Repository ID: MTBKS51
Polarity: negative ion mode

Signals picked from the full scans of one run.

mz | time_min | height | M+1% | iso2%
217.864 | 9.30 | 9.7e0 | - | -
630.012 | 9.30 | 7.1e0 | - | -
145.929 | 9.31 | 2.5e1 | - | -
118.994 | 9.31 | 1.2e1 | - | -
143.990 | 9.31 | 7.1e0 | - | -
144.928 | 9.33 | 4.1e1 | - | -
135.902 | 9.33 | 8.3e0 | - | -
174.878 | 9.34 | 2.4e1 | - | -
171.936 | 9.34 | 9.0e0 | - | -
236.108 | 9.34 | 2.3e1 | - | -
126.940 | 9.34 | 5.1e0 | - | -
114.937 | 9.35 | 1.9e1 | - | -
187.981 | 9.35 | 6.1e0 | - | -
125.932 | 9.36 | 3.2e1 | - | -
146.940 | 9.36 | 2.3e1 | - | -
134.899 | 9.36 | 1.3e1 | - | -
190.887 | 9.36 | 5.6e0 | - | -
134.987 | 9.37 | 1.4e1 | - | -
104.928 | 9.37 | 8.4e0 | - | -
112.989 | 9.38 | 5.1e0 | - | -
100.935 | 9.40 | 5.2e1 | - | -
154.937 | 9.40 | 7.1e0 | - | -
189.867 | 9.40 | 7.1e0 | - | -
265.834 | 9.40 | 6.1e0 | - | -
173.876 | 9.44 | 2.4e1 | - | -
162.989 | 9.44 | 1.3e1 | - | -
293.170 | 9.44 | 1.2e1 | - | -
126.937 | 9.45 | 1.0e1 | - | -
395.253 | 9.45 | 9.1e0 | - | -
368.982 | 9.46 | 4.8e1 | - | -
145.928 | 9.46 | 2.3e1 | - | -
134.895 | 9.46 | 1.4e1 | - | -
113.930 | 9.46 | 9.1e0 | - | -
146.945 | 9.47 | 2.0e1 | - | -
134.992 | 9.47 | 1.5e1 | - | -
112.984 | 9.47 | 1.1e1 | - | -
199.852 | 9.47 | 1.1e1 | - | -
127.929 | 9.47 | 8.1e0 | - | -
206.977 | 9.50 | 2.5e1 | - | -
154.942 | 9.50 | 9.1e0 | - | -
